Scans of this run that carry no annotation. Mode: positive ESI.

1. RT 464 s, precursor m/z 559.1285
strong (>30%): 223.0622 224.0714 225.0540 249.0021 282.0470 284.0549 285.0078 286.0094 299.0699 304.0866 314.1665 356.0721 357.0683 517.3941
medium (5-30%): 227.0410 283.1505 284.0110 301.2074 303.0700 355.0739 358.0791 406.0379 538.2325

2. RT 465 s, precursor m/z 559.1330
strong (>30%): 559.1281
medium (5-30%): 223.0652 225.0540 226.0477 287.0016 301.0618 357.0673
weak (<5%): 169.0332 209.0270 211.0091 224.0593 227.0394 229.0452 241.0721 246.8885 247.0140 266.9897 267.9967 268.9925 278.9629 281.0468 282.0446 283.0500 285.0079 286.0100 287.9964 299.0618 300.0548 301.2037 304.0657 355.0641 356.0567 358.0663 359.0593 360.0594 461.2177

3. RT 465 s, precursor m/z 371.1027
strong (>30%): 267.0012 285.0096 299.0647
medium (5-30%): 147.0661 149.0438 150.1018 167.0551 207.0293 248.9902 250.9675 267.9995 268.9808 269.9831 270.9693 281.0502 283.0365 284.9716 286.0086 287.0038 299.0380 300.0668 301.0566 303.0224 307.0660 355.0669 357.0681
weak (<5%): 151.0506 191.0043 223.0565 225.0371 226.0356 278.9802 283.0087 284.0339 339.0411 358.0628

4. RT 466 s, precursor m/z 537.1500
strong (>30%): 223.0639 225.0437 267.0015 285.0114 299.0624 355.0735
medium (5-30%): 147.0677 149.0443 167.0593 207.0334 208.0404 224.0669 225.0121 227.0239 267.0433 268.0086 268.9854 281.0529 282.0595 283.0139 283.0514 286.0108 287.0093 297.0802 300.0644 301.0534 303.0163 328.9685 339.0402 356.0767 357.0711 359.0328 371.0982 372.1076 373.0814 535.2632

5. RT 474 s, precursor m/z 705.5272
strong (>30%): 188.0487
medium (5-30%): 95.0850 184.0355 189.0506 265.2104 267.2756 282.2913 298.1813 310.8911 321.0869 325.2881 343.2224 357.7809 377.2949 384.9515 423.2086 481.2674 509.2824 549.0718 608.4968 649.4257 702.5677
weak (<5%): 184.0722 315.2711 345.2244 348.9018 560.4664 703.5394

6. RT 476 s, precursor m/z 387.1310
strong (>30%): 147.0650 149.0444 167.0564 281.0525 282.0476 299.0638
medium (5-30%): 133.0130 150.0380 151.0446 165.0790 168.0519 169.0507 184.2023 207.0271 217.8809 225.0486 226.0403 227.0256 266.0150 267.0068 283.0044 283.0500 287.1231 300.0532 301.0431
weak (<5%): 147.8309 250.9668 285.0077

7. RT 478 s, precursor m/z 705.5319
strong (>30%): 188.0464
medium (5-30%): 144.0947 170.0358 176.0043 189.0487 225.0480 226.0470 253.1244 299.0571 333.0261 371.1768 372.2259 379.2588 386.2389 396.8171 397.1728 417.2297 417.7889 435.1939 507.6700 559.4990 561.4887 645.3683 690.5934 703.4555 703.5737

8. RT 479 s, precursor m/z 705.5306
strong (>30%): 188.0477
medium (5-30%): 106.9653 145.1032 160.0108 186.8255 189.0553 223.0611 256.8120 269.0774 299.0574 300.8004 305.0999 340.7823 341.0272 346.2038 357.0833 359.0231 363.2902 373.0818 374.0969 391.2924 393.2401 408.8581 422.1992 424.3449 500.4949 560.4854 622.0322 641.8147 644.0131 649.4051 687.5159 705.5284
weak (<5%): 663.9431 702.5869 703.5544

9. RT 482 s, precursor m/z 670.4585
strong (>30%): 622.0292 670.4553
medium (5-30%): 103.0364 119.0799 126.0232 175.1534 184.8861 189.1705 209.0747 226.8709 242.8559 271.2363 290.2825 291.2946 313.1593 353.9754 361.0237 362.2445 371.2375 411.1984 447.7072 475.3085 485.9804 505.2979 528.4926 529.5248 540.0069 546.4858 546.5374 570.4707 609.0291 621.9869 623.0315 624.0477 634.9249 668.5766

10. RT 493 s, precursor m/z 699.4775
strong (>30%): 699.4845
medium (5-30%): 126.0329 199.1722 223.0582 237.0069 242.8475 263.2330 285.8155 293.2792 325.7880 349.2536 365.3137 368.2916 377.2469 390.2597 391.3207 392.2054 396.8477 463.1990 513.4540 546.3577 547.3532 549.7473 568.6293 604.5317 617.1503 635.6354 650.9655 679.3762 680.5294 695.4535 695.5402 697.6630

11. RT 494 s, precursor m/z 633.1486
strong (>30%): 633.1512
medium (5-30%): 140.0364 223.0653 224.0603 226.0491 287.0031 299.0632 300.0648 343.0162 356.0773 357.0797
weak (<5%): 139.1133 140.9575 219.0694 225.0643 227.0407 266.9992 270.9698 281.0456 283.0457 284.0813 285.0013 285.0298 285.8075 286.0017 301.0694 304.9613 341.0096 360.2210 362.0387 376.1355 424.3341 431.0955 433.3238 459.4438 631.3165

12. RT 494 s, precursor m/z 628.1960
strong (>30%): 223.0623 285.0110 299.0608 355.0690 356.0681
medium (5-30%): 149.0465 207.0318 208.0387 224.0636 225.0435 227.0408 266.9980 267.9985 281.0531 282.0507 286.0135 287.0077 297.0787 300.0672 301.0499 341.0145 357.0695 359.0283 360.0326 371.0974 373.0945 429.0905
weak (<5%): 163.9145 226.0424 268.9766 339.0351 343.0185 344.0125 358.0602 361.0411 372.0963

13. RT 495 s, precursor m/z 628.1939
strong (>30%): 223.0637 225.0438 267.0004 285.0105 299.0624 355.0708 356.0710
medium (5-30%): 149.0440 167.0551 207.0339 224.0635 226.0441 227.0430 268.0021 281.0529 282.0558 286.0105 287.0062 300.0647 341.0212 342.0221 343.0146 357.0684 359.0301 360.0312 371.0996 429.0876
weak (<5%): 268.9829 283.0461 297.0826 298.0839 301.0595 303.0244 358.0702 372.1049 373.1066

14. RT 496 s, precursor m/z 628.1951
strong (>30%): 223.0640 225.0432 285.0096 299.0623 355.0701
medium (5-30%): 149.0446 167.0543 207.0329 224.0641 226.0418 266.9984 267.9989 268.9938 281.0529 282.0537 286.0096 300.0638 341.0166 356.0700 357.0666 359.0298 360.0316 371.1024 373.0889 429.0829
weak (<5%): 147.0642 227.0479 297.0765 301.0588 303.0152 342.0201 343.0034 358.0706 372.1042 430.0907 445.1144

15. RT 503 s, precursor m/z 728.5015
strong (>30%): 180.8638 188.0430 191.9037 223.0606 262.1944 273.0344 280.2626 361.2058 429.2704 432.8442 440.1996 447.2935 447.7147 480.5847 511.3260 535.5015 548.4803 557.9863 559.0353 563.5146 569.3705 606.8984 687.4592 688.1038 711.4717 725.5469 726.5869
medium (5-30%): 246.0433 393.7423 505.3162 508.9724 512.8435 522.4524 525.3730 573.4907 583.1071

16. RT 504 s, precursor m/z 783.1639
strong (>30%): 184.0731
medium (5-30%): 147.9080 186.1227 245.2230 256.8151 275.2417 323.1959 355.2005 377.2831 382.1546 402.7501 439.2701 466.3625 480.1517 496.3761 503.0985 530.5162 561.4165 585.2748 587.0836 619.9396 642.5250 657.5333 717.9622 720.4955 726.2493 781.2225 783.1595
weak (<5%): 623.6216 762.4765

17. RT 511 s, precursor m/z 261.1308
strong (>30%): 261.1300
medium (5-30%): 134.0747 203.8570 219.1336 245.1492
weak (<5%): 151.0195

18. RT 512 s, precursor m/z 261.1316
strong (>30%): 261.1320
medium (5-30%): 105.0467 122.0846 135.1151 145.1019 203.0604 231.8946

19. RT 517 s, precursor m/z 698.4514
strong (>30%): 698.4453
medium (5-30%): 150.0013 161.1318 190.8996 195.1734 237.1767 263.2462 267.2630 281.1159 284.8157 347.2492 348.2438 349.2804 350.2810 355.0458 397.2399 415.2337 416.2452 427.3547 483.2968 483.4195 501.3536 501.4221 518.5057 531.3937 538.1501 581.2803 581.6483 597.4999 637.9902 682.4341 682.4857 694.6390 695.1144 695.5889 696.5801

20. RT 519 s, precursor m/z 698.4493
strong (>30%): 148.0004 162.9097 190.9041 191.8993 220.9524 246.1187 249.1643 263.2321 309.2199 325.2445 340.8185 345.2286 349.2834 355.0678 372.9613 388.2653 399.3173 411.2350 413.1974 414.2555 420.2624 421.1173 423.3495 447.2762 461.3514 479.9440 499.0593 519.3721 620.5585 652.2589 661.0317 675.9532 695.5283 696.5703
medium (5-30%): 397.0322 686.3984

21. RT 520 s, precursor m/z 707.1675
strong (>30%): 707.1675
medium (5-30%): 356.0668 357.0661
weak (<5%): 149.0421 167.0548 188.0479 208.0270 223.0615 225.0622 226.0610 227.0434 267.0013 267.9934 268.9944 281.0529 282.0531 283.0484 286.0095 288.0185 299.0693 300.0578 341.0237 342.0204 343.0271 355.0625 358.0652 359.0326 359.0575 360.0320 361.0175 362.0275 375.0869 383.3091 415.0371 429.0768 431.0855

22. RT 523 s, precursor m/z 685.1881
strong (>30%): 223.0635 225.0408 285.0139 341.0140 355.0705 359.0240
medium (5-30%): 97.1016 144.1803 153.1336 167.0555 168.0574 195.1150 207.0362 207.0668 209.0006 223.0351 226.0637 229.0210 238.9504 239.0982 261.2394 266.9932 268.9962 281.0520 283.0463 299.0560 301.0713 312.0732 327.8043 342.0156 355.1441 356.0744 373.0926 431.0912 517.3491 683.6044

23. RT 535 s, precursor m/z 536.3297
strong (>30%): 253.0441 309.1066 365.1668
medium (5-30%): 99.1110 147.0805 151.0362 172.8864 218.8021 225.0466 241.0905 241.8743 277.2836 282.2803 283.2762 286.0094 289.7891 299.0593 300.3156 307.1049 309.0681 311.1137 312.3714 318.7949 319.8436 323.2561 337.8196 361.0810 363.1797 363.7927 366.1744 379.7871 399.8149 426.8026 429.2166 453.7823 533.2941

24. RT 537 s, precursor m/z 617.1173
strong (>30%): 125.9976 157.1010 168.0194 181.9455 241.1628 260.1343 276.2811 301.0476 331.9492 351.0044 367.1549 393.9679 414.0190 424.1232 475.9945 478.0072 540.0103 555.5097 558.0250 595.4349 615.4747 617.1169
medium (5-30%): 225.0512 302.0580 351.9637 387.2504 435.9987 441.8202 455.9855 478.9882 539.9672 557.9507 584.4874

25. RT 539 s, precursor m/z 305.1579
strong (>30%): 305.1558
medium (5-30%): 159.0633 188.8703 213.0586 255.9114

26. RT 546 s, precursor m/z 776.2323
strong (>30%): 299.0619 355.0695 356.0682 359.0261
medium (5-30%): 149.0455 167.0546 223.0633 225.0408 266.9995 281.0512 282.0535 285.0098 286.0084 297.0840 300.0620 301.0613 341.0181 342.0199 343.0181 357.0675 360.0264 361.0251 371.1021 372.1037 429.0888 430.0855 445.1191
weak (<5%): 224.0592 226.0448 283.0435 287.0099 373.0981 415.0343 417.0337 431.0849 503.1048

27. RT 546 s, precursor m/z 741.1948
strong (>30%): 149.0455 167.0568 221.0835 239.0961 281.0531 299.0613 300.0643 341.0166 355.0686 359.0272 415.0371
medium (5-30%): 147.0667 168.0556 169.0557 207.0325 222.0885 225.0414 227.0442 240.0940 267.0007 282.0506 283.0564 285.0090 286.0108 301.0580 326.9706 342.0101 343.0148 344.9704 346.9707 360.0272 361.0238 416.0290 417.0366 429.0876 503.1057

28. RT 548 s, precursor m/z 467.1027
strong (>30%): 467.1049
weak (<5%): 98.9846 155.0193 157.1028 190.2244 199.9016 226.0482 227.0358 262.8652 294.3235 325.0215 329.8000 342.0147 343.0187 361.0352 465.2237

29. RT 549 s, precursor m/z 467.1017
strong (>30%): 467.1010
weak (<5%): 99.8646 112.9978 147.0783 149.0423 155.0088 168.9522 186.9151 199.0143 225.0399 227.0448 238.9929 248.9824 281.0636 283.0553 339.2072 341.9905 343.0040 359.0385 362.0144 363.0302 415.3270 420.1293 449.8339 451.0823 464.2154 465.2404

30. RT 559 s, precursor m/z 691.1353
strong (>30%): 691.1388
medium (5-30%): 126.0228 126.0600 148.0105 190.8992 197.0383 227.0415 235.1004 263.2355 265.9337 281.2727 282.0531 299.0569 303.8689 350.2769 355.0711 356.0920 359.0399 362.0270 373.0889 391.1708 406.2063 410.2367 418.0435 425.1153 442.0286 462.2117 653.0231
weak (<5%): 184.0631 225.0380 227.1784 281.0690 284.8187 302.0629 332.0984 521.2315

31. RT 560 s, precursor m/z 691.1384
strong (>30%): 190.9035 355.0636 691.1342
medium (5-30%): 115.0514 145.0966 147.9892 148.0050 178.1208 205.1903 225.0182 226.0524 237.0865 345.2342 345.2818 356.0684 362.2245 379.1629 403.3052 406.3092 410.2367 411.1731 412.2504 412.9977 423.1949 432.1125 457.0011 470.3777 495.2927 591.3054 623.0251 634.4475 645.5085 655.5365 673.5405 681.4172 689.5305

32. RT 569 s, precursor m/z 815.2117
strong (>30%): 221.0828 239.0965 281.0484 299.0605 355.0705 356.0728 359.0266
medium (5-30%): 147.0704 148.0701 149.0439 167.0543 207.0318 222.0857 225.0442 240.0980 241.0949 267.0012 282.0529 285.0090 300.0655 301.0619 326.9697 328.9553 341.0200 344.9787 357.0672 360.0346 361.0296 400.9919 402.9880 415.0364 416.0391 418.9958 431.1013
weak (<5%): 342.0132 373.0699

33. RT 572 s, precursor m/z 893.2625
strong (>30%): 355.0726
medium (5-30%): 167.0619 169.0610 191.0669 221.0796 222.1157 223.0621 226.0442 239.0979 267.1230 281.0495 285.0066 299.0659 300.0711 305.9767 326.9664 341.0173 356.0716 357.0767 358.0745 359.0250 360.0386 371.0999 401.9704 415.0345 416.0989 429.0930 432.0817 444.1799 462.9497 512.2371 531.1910 556.8742 622.4154 637.9348 811.4450

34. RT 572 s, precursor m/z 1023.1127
strong (>30%): 855.2139 856.2216 857.2153
medium (5-30%): 153.0664 186.9942 192.0958 235.9810 355.1292 402.7393 405.0089 420.2563 422.9373 445.1385 475.0110 478.0107 485.1336 489.0735 491.6700 512.1624 521.3548 521.9145 536.9649 622.0038 623.0140 629.5435 685.5367 691.5177 692.2795 729.0170 854.5763 857.5390 858.1948 859.1940 860.2505 976.1672 1006.1746

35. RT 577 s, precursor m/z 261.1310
strong (>30%): 261.1302
medium (5-30%): 143.9595 154.0623 159.9003 177.0987 190.8764 192.8725
weak (<5%): 259.1150

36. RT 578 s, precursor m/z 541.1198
strong (>30%): 541.1201
weak (<5%): 115.9665 144.0743 149.0416 151.0392 155.0544 167.0673 168.8365 170.0541 174.0900 209.0385 225.0424 225.0640 227.0338 257.1973 263.2659 264.2581 267.0119 280.9495 281.0507 282.0595 283.0429 284.0496 285.0579 286.0195 299.0607 301.0552 328.9560 330.9629 345.9696 348.9705 361.0146 418.0422 439.0797 441.8083 503.3234

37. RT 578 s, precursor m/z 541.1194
strong (>30%): 541.1185
medium (5-30%): 301.0586
weak (<5%): 148.0625 149.0469 150.0572 167.0537 168.0572 169.0427 223.0739 225.0543 227.0363 268.9981 281.0540 282.0511 282.2783 283.0514 283.3065 284.0221 284.0549 299.0621 300.0688 302.0565 303.0609 328.9580 329.9716 332.9662 343.0186 345.9738 346.9700 356.1930 416.0290 417.0249 418.0257 419.0249

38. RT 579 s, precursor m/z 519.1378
strong (>30%): 167.0566 281.0500 299.0613
medium (5-30%): 147.0648 148.0655 149.0452 168.0566 207.0325 221.0827 225.0449 239.0945 265.0198 266.9952 282.0539 283.0466 284.0311 300.0614 301.0584 326.9677 327.9635 328.9532 341.0215 344.9766 345.9779 346.9729 359.0289 415.0327
weak (<5%): 150.0479 190.0691 208.0409 223.0645 228.0446 240.0890 285.0283 360.0361 416.0344

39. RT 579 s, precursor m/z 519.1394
strong (>30%): 149.0450 167.0540 281.0529 299.0617
medium (5-30%): 147.0652 150.0467 221.0891 225.0446 226.0411 265.0183 282.0513 283.0349 284.0350 300.0613 301.0245 301.0648 326.9626 327.9636 341.0253 344.9771 345.9730 346.9756 359.0282 415.0372
weak (<5%): 133.0159 168.0586 207.0289 223.0681 239.0935 266.0311 266.9983 324.9919 360.0303 360.0530 398.9958 416.0474

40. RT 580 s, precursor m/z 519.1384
strong (>30%): 149.0449 167.0555 281.0532 299.0612
medium (5-30%): 180.1002 181.9620 186.0922 207.0346 222.0948 223.0588 225.0409 227.0224 239.0998 240.0943 262.2485 282.0506 283.0225 299.0046 300.0654 301.0609 302.0533 326.9181 326.9619 327.9720 341.0208 344.9706 345.0060 345.9701 359.1725 360.0252 415.0403 418.0256 459.2673 481.4381 516.3472 517.3340

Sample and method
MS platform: maXis
Run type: blank
Method: C18 reversed phase, ESI positive, maXis Q-TOF
Title: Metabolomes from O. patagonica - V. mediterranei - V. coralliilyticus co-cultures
